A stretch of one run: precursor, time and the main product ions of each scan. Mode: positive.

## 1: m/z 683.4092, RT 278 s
ProductMz:
177.107,251.078,255.151,300.000,327.018,331.759,337.099,338.062,338.108,339.121,365.092,365.133,366.139,367.101,367.142,370.303,370.774,370.977,386.888,394.793,398.040,428.105,435.150,500.935,538.549,556.984,593.540,611.508,612.018,617.131,667.322,674.789,680.980,681.407,683.414
Abundance:
42,42,40,47,75,75,405,42,373,80,65,793,999,57,221,67,52,50,87,55,45,52,52,57,40,45,109,65,40,57,47,40,45,45,293

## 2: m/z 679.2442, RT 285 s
ProductMz:
186.126,227.130,337.103,338.108,365.082,365.136,366.137,367.149,368.139,452.080,648.525,676.230
Abundance:
36,23,738,160,31,999,278,31,37,23,23,25

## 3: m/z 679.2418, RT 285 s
ProductMz:
337.103,338.108,339.110,365.135,366.141
Abundance:
475,98,42,999,270

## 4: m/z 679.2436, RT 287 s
ProductMz:
337.101,338.113,338.249,339.111,365.135,366.140,367.145,448.028
Abundance:
379,57,20,31,999,231,26,20

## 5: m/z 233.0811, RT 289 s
ProductMz:
124.083,160.055,185.117,191.972,193.114
Abundance:
916,500,999,583,527

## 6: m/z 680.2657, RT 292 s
ProductMz:
337.102,338.107,339.087,365.135,366.139,367.145
Abundance:
481,140,25,999,306,42

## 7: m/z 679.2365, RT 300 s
ProductMz:
337.102,338.107,365.137,366.141,367.138,677.472
Abundance:
519,105,999,197,33,29

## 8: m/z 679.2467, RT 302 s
ProductMz:
337.104,338.107,365.134,366.139,367.152
Abundance:
414,86,999,197,37

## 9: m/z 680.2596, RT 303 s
ProductMz:
337.102,338.109,339.114,365.136,366.138,367.139,677.474
Abundance:
426,84,22,999,225,35,28

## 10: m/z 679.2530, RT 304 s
ProductMz:
337.103,338.107,365.136,366.139,677.482
Abundance:
477,121,999,284,22

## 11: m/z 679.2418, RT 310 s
ProductMz:
337.105,338.106,365.136,366.140
Abundance:
448,85,999,183

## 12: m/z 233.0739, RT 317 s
ProductMz:
105.031,115.956,123.045,124.078
Abundance:
454,454,522,999

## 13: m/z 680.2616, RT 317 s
ProductMz:
337.104,338.108,365.135,366.140,367.137
Abundance:
468,118,999,162,30

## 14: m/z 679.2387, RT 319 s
ProductMz:
337.105,338.109,365.136,366.138,367.142
Abundance:
336,151,999,223,33

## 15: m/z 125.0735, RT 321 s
ProductMz:
124.047,124.083,125.076,125.105
Abundance:
57,999,287,96

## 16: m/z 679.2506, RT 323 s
ProductMz:
337.104,338.108,365.135,366.139,367.141
Abundance:
451,77,999,216,34

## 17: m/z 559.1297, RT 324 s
ProductMz:
191.122,203.045,269.998,271.092,282.053,297.089,331.222,340.116,357.037,357.070,371.075,374.096,375.240,434.262,481.171,507.408,517.939,559.129
Abundance:
82,49,56,49,74,64,84,61,56,161,82,69,56,105,46,49,43,999

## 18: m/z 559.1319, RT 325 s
ProductMz:
149.128,207.030,223.061,224.059,225.059,227.040,261.108,267.004,269.002,287.022,299.064,299.083,299.261,300.061,301.062,311.046,337.094,351.076,355.069,356.081,357.074,369.088,371.093,372.093,373.102,421.231,422.368,477.196,480.295,505.282,506.100,525.721,545.387,556.499,556.830,559.130
Abundance:
11,16,27,24,35,24,13,11,20,11,12,12,11,18,20,13,20,15,34,21,60,16,22,23,48,11,13,12,16,19,11,16,12,18,15,999

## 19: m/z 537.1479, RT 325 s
ProductMz:
190.999,194.994,207.031,213.144,223.063,224.068,225.043,226.043,266.997,268.966,281.054,283.030,284.955,285.009,287.005,297.084,298.079,299.058,300.035,301.073,305.025,316.296,337.107,341.008,355.069,356.067,357.065,358.084,359.024,371.100,372.101,373.101,374.100,374.158,415.033,446.119
Abundance:
55,41,128,41,292,104,397,41,122,45,131,50,41,347,88,141,63,240,44,50,41,44,60,44,999,457,345,45,92,721,409,216,55,52,73,68

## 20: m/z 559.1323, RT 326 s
ProductMz:
111.072,166.993,214.988,224.057,225.046,227.029,227.060,231.071,233.074,265.020,269.996,270.996,283.045,283.265,285.008,299.110,301.054,337.106,341.221,357.073,359.065,361.034,371.114,372.105,373.102,374.110,394.382,443.106,459.392,489.184,515.263,516.065,533.011,538.513,552.249,559.131
Abundance:
12,18,23,13,27,16,16,13,23,16,14,21,12,14,28,23,15,34,18,27,24,14,17,17,52,25,16,12,17,17,16,14,14,17,13,999

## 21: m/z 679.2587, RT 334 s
ProductMz:
337.105,338.108,365.136,366.137
Abundance:
331,144,999,237

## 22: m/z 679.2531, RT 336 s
ProductMz:
337.105,338.107,365.135,366.137,367.142
Abundance:
453,159,999,244,28

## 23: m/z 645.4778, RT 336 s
ProductMz:
87.038,101.095,108.082,115.073,117.085,118.092,125.129,133.081,166.123,175.129,189.060,204.159,213.932,233.171,257.096,291.203,315.217,332.206,336.184,337.107,338.108,339.113,385.242,391.296,393.300,426.309,475.195,512.845,580.013,597.970,612.906,622.012,641.533,642.321,643.486,643.584
Abundance:
58,61,295,61,186,98,53,64,146,189,56,138,58,120,61,74,74,53,50,999,53,74,53,48,85,48,64,61,53,53,93,56,77,61,58,202

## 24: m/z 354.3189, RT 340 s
ProductMz:
75.019,76.996,85.096,95.010,99.059,101.036,109.043,111.057,113.073,127.089,131.080,135.077,142.113,144.080,147.083,197.138,211.199,225.202,234.226,235.244,259.138,271.258,287.246,295.279,308.895,313.289,314.300,331.261,331.303,332.310,334.702,338.276,349.322,350.315,354.316
Abundance:
90,86,67,99,58,74,61,64,205,70,51,109,54,64,154,64,102,70,99,58,67,77,106,83,58,288,141,67,746,333,67,70,144,58,999

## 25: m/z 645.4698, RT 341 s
ProductMz:
87.036,99.073,115.071,117.087,137.103,147.009,166.128,173.116,175.131,191.898,224.172,233.173,261.135,273.141,288.892,292.220,309.978,337.105,338.107,347.244,374.295,392.306,409.765,438.282,474.317,475.188,475.233,481.321,487.401,487.564,505.334,591.130,597.301,601.495,622.053,643.584
Abundance:
58,32,116,41,129,35,55,47,97,37,70,201,49,27,40,41,37,999,79,27,27,27,62,43,43,34,34,27,40,30,35,27,30,34,30,129

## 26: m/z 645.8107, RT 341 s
ProductMz:
99.073,108.080,115.071,117.087,137.001,137.103,166.123,175.131,176.134,194.953,233.174,253.191,291.218,309.240,335.185,337.104,338.111,483.359,603.418,643.475,643.596,644.012
Abundance:
28,90,62,110,30,66,39,142,21,23,110,46,63,42,21,999,21,24,28,38,74,29

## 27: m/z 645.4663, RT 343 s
ProductMz:
81.062,87.038,90.090,99.074,101.089,102.057,108.081,115.069,117.084,137.099,139.109,146.110,157.125,166.124,175.130,176.134,186.128,195.149,204.155,262.184,289.208,302.198,309.223,337.104,338.102,365.134,373.295,391.305,421.956,425.320,525.856,532.341,599.442,642.428,642.558,643.596
Abundance:
40,60,43,88,71,39,150,130,106,48,42,55,71,93,191,79,87,164,66,43,47,45,88,999,87,58,40,68,42,55,53,63,39,42,97,71

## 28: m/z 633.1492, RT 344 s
ProductMz:
133.095,175.130,177.116,206.988,223.064,224.064,225.059,228.046,243.017,244.162,268.006,268.975,283.047,285.008,287.007,298.078,299.074,311.285,337.111,355.070,356.068,357.061,358.063,360.991,371.103,372.103,373.097,374.092,376.094,447.132,480.279,521.180,563.384,616.369,617.333,633.150
Abundance:
14,10,11,11,44,14,41,11,13,11,10,11,10,22,14,19,23,13,22,26,46,39,17,13,38,60,78,24,18,14,12,17,17,12,20,999

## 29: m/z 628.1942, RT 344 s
ProductMz:
108.075,137.103,149.041,157.119,223.063,224.064,225.047,227.046,266.993,267.999,268.981,281.049,285.003,286.008,297.084,298.087,299.061,300.060,323.188,337.098,341.017,355.069,356.069,358.064,359.033,371.100,372.103,373.098,389.116,391.329,429.092,430.088,445.120,447.108,625.030,628.198
Abundance:
54,62,68,60,436,125,78,68,58,82,92,113,133,102,255,105,149,76,58,64,96,878,304,113,66,999,356,205,70,64,259,76,231,111,145,58

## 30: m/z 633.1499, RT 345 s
ProductMz:
108.079,117.085,149.057,149.076,166.115,167.031,168.070,175.129,181.078,203.177,223.065,225.032,225.062,240.882,297.073,299.076,301.064,321.180,337.121,342.011,355.068,357.072,358.043,358.787,371.093,372.099,373.093,380.246,401.997,438.277,447.304,448.098,517.260,575.465,630.545,633.149
Abundance:
46,23,25,26,30,22,29,66,22,34,49,26,29,23,23,53,44,28,44,27,55,103,27,23,52,67,98,26,30,46,31,26,24,24,23,999

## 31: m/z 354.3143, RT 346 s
ProductMz:
75.021,76.998,83.078,85.097,95.013,97.097,99.049,113.073,117.069,118.068,121.064,127.089,129.035,129.074,131.086,139.153,147.080,148.079,150.098,161.109,172.111,233.136,237.224,247.203,252.276,292.028,295.290,296.279,313.288,331.263,331.304,332.306,349.313,352.140,352.206,354.318
Abundance:
172,408,86,144,86,69,119,164,169,55,61,80,86,61,133,67,64,64,144,69,64,61,97,78,64,67,139,58,178,72,999,422,97,89,58,488

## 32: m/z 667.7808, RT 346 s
ProductMz:
85.095,166.124,175.127,191.000,193.769,244.167,264.264,273.184,299.054,325.193,325.221,337.102,351.176,351.795,353.242,354.798,359.026,365.150,366.146,378.708,380.248,391.300,438.281,439.360,473.733,505.614,599.148,638.337,643.585,644.583,645.591,648.622,664.467,665.429,665.812,667.788
Abundance:
61,201,92,66,71,99,105,74,64,74,61,303,59,59,74,97,56,74,79,64,69,71,74,76,64,59,59,61,171,92,120,82,74,79,176,999

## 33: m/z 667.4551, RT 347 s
ProductMz:
99.072,117.087,137.001,154.052,158.955,166.125,172.008,195.144,197.038,231.166,309.285,311.292,323.114,325.211,326.231,338.109,351.120,351.146,351.226,353.219,357.068,359.164,369.791,370.789,389.256,391.305,407.288,458.782,476.296,605.098,643.587,644.610,649.623,664.527,665.370,667.455
Abundance:
206,290,175,168,259,267,168,191,206,236,175,282,183,183,191,351,168,305,374,183,168,168,168,282,175,313,229,221,229,183,442,175,214,313,191,999

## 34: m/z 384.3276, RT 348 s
ProductMz:
95.081,123.111,162.101,209.864,239.125,252.157,296.327,321.307,338.286,338.350,339.345,364.206,384.328
Abundance:
84,43,46,57,62,65,65,84,49,103,178,65,999

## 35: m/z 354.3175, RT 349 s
ProductMz:
76.998,89.035,95.010,97.094,113.072,115.064,117.071,121.063,147.078,148.076,153.160,170.050,178.987,181.078,197.068,207.125,265.000,273.887,284.130,295.241,301.296,308.003,313.290,330.831,331.303,332.308,337.198,339.706,349.316,352.351,354.318
Abundance:
152,116,143,98,245,80,103,103,165,143,94,147,129,85,129,161,94,71,94,85,134,89,370,71,999,334,112,76,94,107,664

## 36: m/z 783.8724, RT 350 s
ProductMz:
101.088,108.081,117.086,137.101,156.996,157.119,158.119,166.123,173.112,175.135,195.144,233.169,243.063,264.176,271.159,337.108,349.257,356.275,365.139,383.263,439.302,452.717,461.280,465.342,474.282,554.373,640.431,679.470,736.436,743.933,752.064,780.204,780.533,781.515,782.231,783.877
Abundance:
178,65,198,72,70,106,65,67,93,148,143,124,56,72,82,117,96,56,80,65,65,61,67,59,65,63,61,89,61,59,82,63,85,74,169,999

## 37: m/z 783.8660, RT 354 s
ProductMz:
99.076,115.071,117.085,137.101,153.097,175.129,184.074,195.146,204.150,233.165,238.144,244.163,262.199,270.166,337.110,349.258,357.192,384.208,393.294,428.294,445.190,483.367,516.367,526.337,531.198,541.394,596.861,680.482,698.709,699.972,724.168,726.763,758.772,781.194,782.188,783.871
Abundance:
99,196,131,90,84,195,82,69,122,62,58,71,60,69,153,58,69,64,67,65,65,69,77,60,64,62,65,75,58,62,82,77,60,65,101,999

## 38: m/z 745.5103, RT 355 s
ProductMz:
99.076,115.059,176.131,177.110,231.159,233.181,247.141,248.160,285.844,313.196,315.271,361.050,365.129,409.262,431.049,435.291,438.273,480.448,503.127,509.363,519.791,571.392,576.458,582.518,622.273,622.421,622.888,678.131,698.482,729.181,729.532,737.501,742.471,742.962,743.535,745.511
Abundance:
184,220,213,191,156,213,184,262,198,184,163,262,305,220,163,177,163,177,170,170,170,205,659,227,184,234,213,340,198,184,213,362,198,184,255,999

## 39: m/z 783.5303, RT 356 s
ProductMz:
81.063,87.036,115.072,117.085,157.114,166.124,175.091,175.113,175.134,177.117,195.149,202.147,204.154,206.138,233.169,235.159,286.874,291.213,311.167,337.103,349.260,353.137,357.202,409.256,468.260,505.359,516.363,555.396,604.388,611.399,692.529,781.191,781.604,781.657,781.886,783.533
Abundance:
71,86,115,140,155,133,93,74,113,71,74,76,96,86,226,81,83,83,83,147,101,76,74,152,93,79,118,81,74,81,81,76,81,103,86,999

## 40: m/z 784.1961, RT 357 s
ProductMz:
99.074,101.090,117.086,137.101,159.134,165.060,175.129,178.890,184.041,206.137,216.147,232.107,233.175,234.180,273.155,273.178,291.215,292.233,305.870,313.697,315.201,325.227,337.101,349.268,387.235,446.273,447.294,466.658,506.345,557.406,613.479,716.091,737.144,782.199,782.554,784.207
Abundance:
145,131,252,197,87,74,218,76,82,76,74,168,118,126,76,87,105,129,76,95,92,79,258,95,82,82,97,76,82,84,155,97,82,84,134,999

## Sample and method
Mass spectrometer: maXis
Study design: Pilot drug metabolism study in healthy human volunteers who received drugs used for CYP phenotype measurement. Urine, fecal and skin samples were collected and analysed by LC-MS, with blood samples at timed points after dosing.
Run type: blank
Project: DrugMetabolism
Repository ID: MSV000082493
